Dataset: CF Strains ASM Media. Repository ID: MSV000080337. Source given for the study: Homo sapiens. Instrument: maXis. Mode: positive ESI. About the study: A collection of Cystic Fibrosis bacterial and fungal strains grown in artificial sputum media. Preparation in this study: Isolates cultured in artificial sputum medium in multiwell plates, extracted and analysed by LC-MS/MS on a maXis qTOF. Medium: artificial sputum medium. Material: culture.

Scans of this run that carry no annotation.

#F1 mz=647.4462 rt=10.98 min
93.0663 115
155.0679 97
190.1235 205
193.0556 125
211.0594 508
229.0719 366
251.0502 96
264.2680 689
265.2748 229
282.2776 128
286.1451 355
304.1499 131
304.2124 97
322.1645 160
323.1674 92
341.2083 120
350.1643 162
363.1755 122
378.2263 145
379.2253 151
425.1608 94
434.2916 157
462.2756 130
475.3011 128
490.3520 179
535.3270 120
587.4238 94
647.4446 999

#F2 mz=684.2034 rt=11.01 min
115.9656 105
147.0665 145
149.0482 176
211.9105 102
221.0863 160
223.0607 159
223.0968 102
225.0405 196
226.0413 111
239.0937 340
281.0510 163
285.0102 224
295.1067 121
299.0577 129
341.0208 224
355.0670 437
356.0738 224
359.0312 999
360.0364 368
361.0330 138
361.0827 105
409.2189 145
418.9920 126
426.3226 154
429.0875 477
430.0880 256
431.0862 175
432.0916 194

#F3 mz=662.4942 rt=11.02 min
97.0999 81
105.0096 83
150.1323 87
161.1313 112
172.1225 84
173.1568 101
224.0509 84
238.1035 93
249.1861 104
252.2612 81
264.2674 318
265.2715 113
279.3009 107
284.2646 86
295.1911 81
299.1441 104
336.1766 99
404.1664 89
421.2843 86
422.3109 92
474.8719 108
503.2631 81
550.3671 142
551.3883 163
553.3856 105
594.3993 95
602.4520 83
662.4971 999

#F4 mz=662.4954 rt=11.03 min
109.0983 136
121.0616 151
123.0160 128
223.1652 132
226.9494 123
247.2100 125
247.2381 128
264.2701 236
278.2823 130
279.2829 119
282.2774 151
309.2816 121
313.3361 119
337.1708 121
368.3777 130
420.3049 149
438.2436 187
449.2875 132
478.3215 142
495.2708 196
523.4760 121
550.3722 266
551.3647 123
552.3408 210
574.3475 123
616.5908 130
660.6548 179
662.4958 999

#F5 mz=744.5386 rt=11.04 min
83.0859 114
98.9194 110
153.0546 141
157.1194 108
224.2087 133
234.1448 139
249.1673 110
281.9101 104
290.1364 130
306.1277 104
309.1488 124
309.1733 139
313.0969 112
323.2302 118
345.2800 116
384.2409 116
505.2540 108
604.5373 137
605.4271 124
605.5517 180
632.3990 209
633.4056 108
645.3643 116
647.4019 106
685.4178 106
689.6083 126
742.5231 131
744.5391 999

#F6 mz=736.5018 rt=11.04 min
104.1092 189
173.0784 172
184.0733 999
185.1333 163
187.1347 151
195.1010 179
203.0661 135
237.0835 246
239.0920 989
240.0398 135
255.0873 170
257.1011 189
279.0903 153
292.3040 139
296.1400 177
300.1111 156
308.1466 319
317.1301 149
392.2783 163
412.8244 139
563.3536 231
621.3571 172
647.4373 139
675.4758 146
689.4100 132
733.4857 392
734.4948 158
736.5048 874

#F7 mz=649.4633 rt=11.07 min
82.0670 32
122.0682 45
151.0421 31
163.1435 31
182.9971 30
211.0580 100
213.0750 99
214.0783 39
231.0825 31
262.2528 44
264.2681 319
265.2702 66
282.2790 101
286.1414 35
314.2513 31
322.1618 32
365.1890 60
379.2239 30
423.1988 39
535.3212 171
536.3240 34
537.3384 192
538.3406 57
589.4467 36
590.4416 39
632.6316 40
647.4487 413
649.4633 999

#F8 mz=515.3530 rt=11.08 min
83.9742 79
125.0504 80
163.2146 94
167.1053 100
180.1071 68
203.1736 97
213.0114 67
248.1642 97
257.1147 70
268.8446 110
270.1695 72
282.2805 94
283.2666 110
293.1745 65
311.1790 68
331.8133 72
411.2705 89
426.3789 85
426.8100 87
445.2596 67
453.7899 75
471.8053 112
473.8065 87
475.0232 82
512.3740 77
512.5270 67
513.5175 139
515.3529 999

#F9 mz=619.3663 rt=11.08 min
90.9802 282
125.0215 211
221.1945 242
262.2505 365
264.2668 647
265.2875 229
282.2792 673
291.2308 255
301.3034 286
303.1177 220
307.2710 224
366.2857 220
389.3032 352
393.9718 233
402.4056 242
490.2815 224
498.2229 277
539.9964 603
545.6917 216
558.0101 216
558.4939 242
559.0154 216
573.3517 387
574.3660 211
617.3963 277
617.5349 299
617.5721 343
619.3630 999

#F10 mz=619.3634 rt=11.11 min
99.0825 322
111.0421 301
131.9521 296
133.0895 296
135.1128 386
157.0846 333
166.0998 280
208.8832 296
262.1599 291
262.2522 476
264.2674 999
282.2776 291
313.1849 365
331.9443 322
338.3527 291
346.1674 333
391.1730 296
393.4527 407
455.9826 328
484.9885 296
540.0064 629
558.0150 613
565.3746 328
603.0333 296
611.4685 301
617.4084 412
617.5371 492
619.3643 613

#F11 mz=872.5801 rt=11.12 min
86.1026 138
87.0442 281
145.0852 116
145.1115 181
157.1221 114
175.1393 114
200.1214 644
201.1272 149
203.1283 430
206.1373 156
229.1415 999
230.1714 118
233.1723 123
258.1596 219
261.1704 138
273.1714 163
279.1837 123
316.1967 154
341.2055 123
360.2512 158
453.2491 127
515.0199 143
531.3103 125
737.5417 140
771.6708 152
870.0894 163
870.5717 116
872.5714 252

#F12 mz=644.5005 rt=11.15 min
121.0682 146
149.0589 146
151.0374 164
193.0474 258
195.0659 380
203.0747 166
211.0567 380
213.0764 999
229.0751 159
231.0917 148
235.0613 151
262.2431 164
264.2675 866
280.2539 161
282.2734 229
323.1822 154
344.2172 148
363.1889 164
391.2825 666
408.4058 169
423.1962 237
529.3596 159
534.9678 159
535.3184 294
536.3253 299
537.3475 159
587.4557 273
642.4879 341

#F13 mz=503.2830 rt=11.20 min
127.0367 121
176.9836 140
180.9592 82
219.2090 93
229.1436 84
283.2599 114
294.1829 133
321.2353 98
357.1821 112
367.3252 114
396.9851 135
399.2465 84
414.3441 63
437.2842 70
442.9850 82
443.1315 100
446.2502 77
449.2408 58
456.3003 79
457.2778 114
458.3067 135
459.2733 77
464.1682 77
500.2306 116
501.3455 119
501.4940 61
503.2819 999

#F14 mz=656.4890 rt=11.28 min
52.0455 116
87.0438 129
95.0577 116
137.0604 112
153.0741 133
192.1401 120
211.1354 125
213.0084 123
219.1680 120
225.0712 222
225.1111 125
257.2675 133
264.1212 131
265.2690 175
282.2168 118
295.1517 110
311.2981 120
317.1403 114
317.2085 114
376.1243 114
388.2329 110
398.3721 118
432.2210 210
435.2867 143
477.3203 212
544.3581 251
588.5235 127
656.4829 999

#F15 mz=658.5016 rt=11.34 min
179.0714 34
193.0545 34
207.0637 46
225.0741 178
226.0776 47
283.1287 31
288.2434 33
371.2371 47
414.2190 46
416.2456 51
432.2398 57
433.2416 53
434.2498 111
435.2495 51
477.3009 41
489.3185 34
517.2230 31
544.3574 246
545.3587 106
546.3738 335
547.3796 135
548.3823 45
549.3430 49
601.4508 40
602.4507 39
655.4833 66
656.4868 327
658.5021 999

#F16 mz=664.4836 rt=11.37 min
123.8488 117
153.0893 114
173.1466 112
196.8628 137
197.0819 108
204.1500 106
207.0681 190
225.0762 300
226.0779 293
227.0841 105
238.0425 110
243.0859 216
264.2672 215
376.1794 106
376.3144 112
377.1959 126
438.2168 112
489.3161 209
490.3268 167
491.3220 121
495.2779 172
549.3379 135
551.3416 131
601.4377 131
602.4540 130
661.4685 999
662.4683 726
664.4762 282

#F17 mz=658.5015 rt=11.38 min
133.0619 17
190.1244 17
207.0690 19
225.0763 101
225.1326 21
265.1247 24
305.2469 20
316.7801 17
322.1269 18
327.2061 18
382.9059 18
416.2281 31
432.2417 30
434.2512 82
435.2569 18
489.3196 20
500.1602 20
533.0388 19
544.3629 38
545.3646 27
546.3752 233
547.3795 76
548.3746 38
601.4464 33
655.4895 58
655.7127 19
656.4865 96
658.5021 999

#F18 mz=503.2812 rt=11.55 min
135.1151 108
154.0720 85
166.0997 124
176.0620 94
201.1276 110
230.0776 92
233.0784 118
255.0791 71
283.2535 130
286.0707 83
297.2494 81
337.0338 88
341.1922 85
353.2262 71
399.2331 167
399.2398 130
399.2780 102
399.3137 126
401.2528 88
411.2911 75
437.2014 79
453.7904 85
457.2732 222
458.2863 88
459.2763 79
461.3677 98
501.3344 147
503.2817 999

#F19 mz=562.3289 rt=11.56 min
158.8759 223
160.8590 297
177.0816 206
240.2309 252
248.8191 206
264.2661 920
281.1797 206
281.2963 244
282.2797 999
283.2818 458
299.3034 297
300.3074 252
310.3124 685
311.3267 281
327.3480 305
327.3892 231
342.9827 219
404.4264 231
457.2840 326
461.7435 252
515.3188 326
519.3682 210
559.3866 636
559.4533 260
559.5186 524
560.3864 442
560.5254 520
562.3268 363

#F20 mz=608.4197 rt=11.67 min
135.1197 66
169.0434 50
238.1771 65
249.2363 66
264.2656 53
268.3009 76
282.2738 84
283.1063 63
293.2020 65
298.0823 51
308.2931 58
313.2869 53
350.3441 51
417.2508 70
439.1988 65
460.3222 49
496.3085 59
526.0260 57
531.0118 53
554.4898 55
562.5229 68
587.5905 79
605.3825 54
605.4109 95
605.5710 65
606.4423 62
606.5820 105
608.4191 999

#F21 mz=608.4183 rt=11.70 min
74.9735 28
79.0570 38
128.0760 29
240.0825 26
243.1228 33
250.9427 22
268.2595 31
272.8485 30
280.2798 23
296.3173 30
299.3029 42
301.2824 31
327.3427 54
363.0398 25
417.2379 22
417.4448 26
437.2129 23
495.2925 26
496.8921 22
516.8060 26
556.3203 38
561.3576 24
565.5621 27
605.4205 24
605.5988 25
606.6835 22
606.8131 29
608.4197 999

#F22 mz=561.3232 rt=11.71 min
168.0778 84
173.0179 113
186.0455 125
223.0934 121
243.1290 98
264.2735 109
282.2773 301
295.2711 98
300.1827 90
309.3300 100
310.3121 308
327.3381 145
379.0365 84
399.2413 100
413.2962 111
426.3456 94
457.2687 121
458.2861 161
492.9960 113
503.2711 135
515.3156 173
516.3135 143
545.5239 92
547.5733 149
558.9208 98
559.3782 752
559.5139 183
561.3243 999

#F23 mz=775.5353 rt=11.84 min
87.0126 209
101.0972 157
107.0506 180
162.9536 157
184.0730 226
185.1661 149
193.0881 146
205.1113 192
252.2650 215
265.0640 195
282.8294 157
285.1089 198
322.2025 146
355.0711 180
379.2146 166
392.2516 152
392.2831 160
553.2934 160
565.4558 215
603.3857 152
634.5200 172
665.4130 252
715.5087 152
716.5397 157
736.4415 149
760.3903 152
773.5235 155
775.5248 999

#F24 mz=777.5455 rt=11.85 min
97.1019 165
184.0718 110
227.1622 142
242.2841 129
261.1629 138
265.0677 227
266.0816 161
268.0867 154
283.0892 175
285.0954 216
339.1465 119
358.2727 126
477.1100 145
493.2885 131
503.3302 124
511.3582 117
521.4001 303
622.9897 119
633.5127 108
664.3928 113
666.5079 115
678.4413 161
724.2188 117
774.5394 117
775.5310 721
775.6704 142
775.7147 117
777.5500 999

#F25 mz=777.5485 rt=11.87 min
86.0950 113
87.0494 110
120.9609 96
157.1143 99
185.8614 127
266.0766 86
267.0869 89
269.0892 87
285.0934 199
341.1522 153
363.2259 86
380.2377 91
391.2610 161
479.3961 99
505.4235 86
553.8249 101
561.3398 110
575.4124 105
599.4926 110
605.3973 86
660.5931 89
664.4919 93
683.5866 94
717.5146 158
720.5209 93
731.5493 106
775.5308 651
777.5490 999

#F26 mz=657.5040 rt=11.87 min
96.0469 135
123.1130 118
131.0379 139
139.1443 107
221.8129 111
226.9583 139
259.1716 130
268.1899 128
283.2733 122
286.1310 105
297.2766 105
317.2184 107
319.2234 490
337.2780 151
352.2440 151
364.9821 105
375.2423 202
376.2415 103
400.2831 103
413.3089 103
433.2324 109
531.2587 114
557.8835 111
571.3022 109
607.4925 105
654.5120 109
654.6493 137
657.5070 999

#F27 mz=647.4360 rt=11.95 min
101.0590 170
117.0900 167
128.1662 147
233.1694 155
252.2631 207
262.2451 141
264.2672 999
265.2737 305
266.2664 135
277.2502 130
282.2773 314
283.2792 199
309.0545 135
310.3103 132
311.2881 158
312.1795 176
340.8911 155
341.2656 179
368.3777 132
369.2898 138
463.2739 132
496.8311 150
559.4203 141
608.4175 400
609.4495 155
630.6639 155
641.4374 207
647.4307 631

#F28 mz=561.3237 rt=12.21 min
135.1151 108
182.8926 64
216.9201 100
242.2781 76
247.1445 97
274.8691 74
282.2843 98
331.0250 97
354.9807 66
395.3199 66
426.2606 81
437.1934 79
446.2676 81
453.4943 121
457.2696 85
458.2733 70
463.2357 87
493.2048 68
505.2321 89
515.3250 272
518.3270 87
522.3763 79
526.5234 121
541.4011 66
559.3793 486
559.4649 72
559.5164 242
561.3242 999

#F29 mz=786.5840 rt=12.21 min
80.9473 190
87.0421 175
110.0743 204
147.9919 146
184.0724 999
184.0951 209
201.0121 146
227.9509 127
231.2098 185
235.0889 161
261.1695 149
267.1626 125
330.1611 149
349.1399 137
405.0984 130
471.9875 122
506.3071 130
526.3228 122
541.1421 132
548.3193 139
600.4830 130
678.4544 142
724.4705 122
782.5891 127
783.1683 154
783.5706 166
784.5780 185
786.5859 723

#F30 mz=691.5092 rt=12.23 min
89.0564 42
95.0849 54
117.1006 41
135.0040 52
151.0714 45
225.0665 41
242.2838 65
311.2912 47
319.2325 43
326.3071 41
328.9877 46
329.1500 46
337.1429 45
380.3267 41
406.2909 47
492.5596 45
538.5908 57
549.4733 45
577.3715 98
578.3651 72
579.3878 204
579.9198 57
603.3740 46
612.4754 42
649.4310 43
689.4391 108
689.4902 352
691.5098 999

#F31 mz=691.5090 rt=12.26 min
162.9984 37
200.1194 39
207.1083 37
217.9251 56
223.0521 35
241.0677 38
242.0667 36
243.2919 37
249.2549 39
264.2719 34
451.2570 35
452.3894 35
466.2419 42
467.2574 71
477.1442 40
538.5984 60
557.0198 37
560.7418 36
577.3638 43
578.3733 68
579.3868 162
650.7895 37
664.9070 37
668.8289 36
688.6622 38
689.4356 98
689.4970 267
691.5099 999

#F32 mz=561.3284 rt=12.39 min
87.0460 130
109.1006 124
140.0748 113
172.9768 115
197.0443 72
226.1810 111
281.1270 102
300.3253 111
302.8730 130
310.3040 91
337.2280 78
371.1575 82
419.0036 89
425.4040 78
427.1852 104
428.9455 106
434.2853 72
445.2318 96
458.2826 126
513.3706 102
515.3123 145
525.3391 115
531.4208 85
540.5420 67
559.3823 999
559.4279 132
559.5116 148
561.3259 450

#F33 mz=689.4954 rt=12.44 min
158.9615 125
167.0724 121
233.0364 125
240.0650 85
241.0721 144
265.2722 87
282.1311 91
318.2150 131
328.2501 103
404.9750 121
465.2023 91
535.3229 127
538.5877 178
539.6041 85
546.3809 99
560.4863 85
560.5928 135
562.2697 101
577.3754 150
578.3643 164
579.3776 142
579.5101 111
626.2948 97
646.9735 150
668.9800 113
687.4661 131
687.5656 85
689.5053 999

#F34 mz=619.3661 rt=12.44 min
124.1588 105
135.1224 112
175.0825 146
191.9545 180
221.0829 119
240.0927 108
254.8161 94
264.2675 294
269.9450 139
277.9530 121
282.2825 115
353.0327 117
361.0594 153
420.9911 117
475.9932 130
480.9221 110
530.3672 112
539.9952 128
559.5319 99
560.5181 209
573.3598 112
614.9545 117
616.1470 141
616.5902 132
617.1451 166
617.4198 128
617.4836 112
619.3669 999

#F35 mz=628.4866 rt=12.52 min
144.9845 110
154.1239 92
176.0779 100
183.0485 84
216.1215 94
225.8817 130
269.2591 82
319.1371 106
356.1876 110
366.1836 130
385.2315 120
440.9879 104
457.3077 108
506.3272 98
518.3495 84
528.5048 96
560.3330 104
560.5035 999
561.5023 327
561.6419 130
565.1712 106
566.9637 86
571.4692 122
574.5145 116
585.3923 98
585.5187 88
594.3124 104
594.4336 100

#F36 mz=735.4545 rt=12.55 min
57.0462 99
101.0690 150
106.0633 127
138.1309 110
184.0760 177
320.1248 108
391.2513 154
410.2636 85
440.3575 108
469.3477 127
560.5040 318
597.4781 90
606.3860 101
612.4760 97
624.3546 122
635.4150 85
663.4474 108
670.5269 120
674.9971 87
681.3488 87
695.4567 97
695.5353 134
696.0334 97
732.5016 97
732.5823 131
733.1689 129
733.4380 99
735.4470 999

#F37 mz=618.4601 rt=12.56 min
80.9474 118
82.9428 98
116.0535 94
139.0765 116
189.0104 90
243.0877 131
264.2711 90
267.1724 92
274.9285 94
282.2977 90
301.3005 102
311.2939 116
355.9364 121
369.2943 82
455.9995 100
475.9974 78
478.0008 78
506.3677 94
531.5024 90
559.4819 90
560.3380 118
560.5000 999
560.6174 86
561.5091 343
562.2076 96
562.5082 186
615.5752 429
616.5806 131

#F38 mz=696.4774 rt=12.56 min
80.9455 156
190.9201 154
309.1316 139
309.2784 247
310.2825 147
311.2879 130
312.3027 183
327.2348 110
370.9081 107
371.2680 112
482.4266 117
487.3202 127
515.9448 147
539.5988 134
559.1810 127
559.5101 139
559.5665 132
560.5005 999
561.5059 489
577.5299 137
591.3844 134
640.5219 107
649.5944 115
652.5971 156
693.4681 110
693.5086 188
694.4198 205
694.6575 169

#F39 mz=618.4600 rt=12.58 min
80.9501 165
97.1039 162
173.1308 168
198.8647 149
242.8416 136
264.2745 241
272.9774 133
285.0363 247
309.9570 143
334.2699 140
341.8280 212
431.2576 146
455.9953 193
476.4375 187
493.0019 146
540.0032 143
546.3801 133
560.5021 999
561.4207 184
561.5064 365
561.6327 146
562.4999 270
573.3701 200
574.3670 209
581.0081 181
615.4762 143
616.5819 333
618.4689 333

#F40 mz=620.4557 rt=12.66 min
153.0593 237
161.0554 204
169.1207 233
252.2672 212
264.2690 549
267.1247 225
282.2758 225
283.2841 225
306.2159 200
311.9472 204
336.9602 229
409.0882 212
475.9896 262
490.4308 233
503.0261 208
508.3500 192
540.0131 216
541.0160 291
559.3630 229
560.4976 999
561.3016 229
561.5109 416
561.5842 237
562.5064 187
573.3575 333
617.4673 187
617.5895 266
618.6023 458

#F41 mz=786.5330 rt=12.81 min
73.0686 89
87.0440 116
107.0606 88
124.0871 999
125.0812 214
125.9839 80
184.0729 432
184.1018 83
203.1278 129
262.1761 85
271.0008 78
319.2084 71
324.6976 94
344.2360 80
495.2665 73
524.3594 76
552.3412 136
605.5650 75
607.3969 149
608.3877 99
663.4506 199
664.4525 154
690.4553 73
726.5057 80
727.6045 76
767.4938 73
782.5794 75
783.5416 81

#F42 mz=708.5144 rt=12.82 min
110.1040 59
216.9269 61
277.1612 60
322.1665 70
351.1462 70
352.1714 78
439.2043 167
490.5353 62
495.2694 355
496.2726 253
497.2813 89
498.2727 65
500.2289 61
551.3298 659
551.4147 69
552.3344 327
553.3379 108
554.3287 72
607.3929 999
608.3969 518
609.4007 107
663.4534 822
664.4604 498
664.5153 89
664.5491 63
669.9179 62
706.5429 63
708.5154 202

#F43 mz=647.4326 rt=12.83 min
96.0844 125
132.1011 90
158.1203 134
174.9541 132
182.1870 161
194.0012 116
215.0863 116
226.9476 94
252.2817 271
255.1279 125
262.2479 94
264.2682 999
265.2692 302
280.2718 92
282.2753 298
283.2982 125
284.9771 105
341.1755 99
342.8702 96
440.9982 134
443.1340 123
443.2386 96
481.2635 139
560.4943 134
588.9916 134
609.2954 130
645.4843 112
647.4357 441

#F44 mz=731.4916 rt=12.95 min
87.0456 32
133.9919 35
135.1149 32
146.9825 36
175.1345 36
184.0749 54
203.1282 60
205.1162 32
315.2810 34
351.3042 31
540.5909 31
590.5085 32
602.7880 33
660.6285 31
685.4311 100
686.2134 33
686.4377 999
686.5292 35
687.4415 735
687.5216 64
688.4399 255
689.4388 40
702.0188 36
711.0010 34
727.4412 32
727.9564 47
729.5555 31
731.4932 36

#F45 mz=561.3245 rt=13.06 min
125.0196 112
160.9953 136
162.0438 105
231.0679 153
241.1069 117
243.9488 112
259.1208 157
267.2700 86
276.2354 74
280.9301 102
281.3033 119
287.1445 155
291.2755 102
299.7774 91
327.3428 100
487.1229 88
512.5010 100
515.3165 393
516.3423 95
517.3456 102
540.6153 136
542.4934 72
542.9936 79
550.1458 107
559.3770 999
559.5247 494
559.5901 72
561.3250 980

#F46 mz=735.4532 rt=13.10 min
164.0093 123
178.9307 112
184.0754 999
187.0946 114
197.1143 127
206.8947 103
216.9236 173
226.9554 125
229.1356 114
242.2787 103
242.8763 116
250.9725 114
366.8582 114
411.3610 136
468.3595 105
479.0413 138
505.2647 116
522.9776 125
573.3542 103
575.4986 105
607.3970 138
617.5051 162
617.5472 125
618.5343 255
664.3973 103
670.0352 125
731.6599 110
735.4534 795

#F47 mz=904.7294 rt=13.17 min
124.0877 72
131.1040 72
157.1245 76
167.0953 81
218.9243 68
240.1108 125
242.2131 64
242.2838 999
243.2910 183
243.9518 68
244.2969 140
283.0095 63
285.1672 82
299.0580 81
317.8742 81
400.8248 63
429.1012 87
452.2970 63
607.3918 152
608.3976 69
633.0977 62
663.4536 107
664.4593 103
702.7208 66
833.5529 81
839.6557 77
902.5306 63
904.7330 94

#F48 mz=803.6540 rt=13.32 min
91.9631 80
111.1152 86
125.0016 95
179.9792 65
181.0876 87
182.2289 126
184.0286 119
184.0734 999
185.0782 79
218.9211 65
261.1274 103
265.2520 77
308.2964 73
314.8367 87
395.2009 73
489.0852 67
502.6833 81
521.2770 64
584.6545 83
600.2095 64
603.5354 73
659.5994 115
661.6198 116
662.5361 67
662.6202 65
764.9556 65
785.9902 70
786.6312 70

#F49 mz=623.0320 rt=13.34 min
90.9726 147
96.9178 205
124.0765 193
219.0370 138
223.0404 162
274.9249 147
284.8044 141
289.9433 286
290.9495 265
291.9268 129
301.0449 141
351.9628 181
359.9149 141
393.9608 144
395.9680 196
413.9870 208
414.9757 217
415.9665 141
416.0009 141
431.9756 135
475.9990 132
477.9867 475
493.9987 177
540.0092 539
540.9971 141
541.8076 153
558.0135 280
623.0317 999

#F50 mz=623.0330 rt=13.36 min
105.9855 198
168.0111 202
179.0045 206
184.0708 198
203.9792 194
225.8786 230
269.9933 202
273.7692 234
298.3264 293
343.7266 230
353.0093 214
354.9391 214
413.9690 329
415.9714 190
416.0212 230
437.2345 198
455.9974 258
456.9929 258
477.9966 309
478.9612 388
493.4251 246
527.1024 301
539.9030 301
540.0029 999
558.0121 202
602.0289 254
610.3378 198
623.0279 832

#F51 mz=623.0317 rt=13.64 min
166.9872 129
207.9503 135
269.9440 238
288.9794 122
289.9377 174
307.9429 137
317.8986 154
353.9511 163
354.8005 133
372.9645 172
374.0035 137
393.9723 244
395.9671 157
413.9782 122
415.9670 394
416.9713 172
455.9960 292
467.2484 131
475.9936 137
477.7568 137
477.9880 618
536.3154 129
540.0046 879
556.8981 129
558.0136 319
559.0131 204
602.0328 178
623.0307 999

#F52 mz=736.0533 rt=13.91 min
79.0978 116
115.0368 140
205.9799 66
314.9073 85
424.4071 88
435.8763 61
438.4282 96
441.2923 93
466.4409 96
477.8611 61
480.9295 78
513.2385 66
521.7488 61
526.8604 85
531.7401 55
534.7651 83
538.7715 101
539.6719 45
543.2151 100
546.3004 91
556.5979 88
572.7381 65
574.7570 48
588.0625 113
592.4960 65
606.7239 70
617.6967 65
644.0052 999
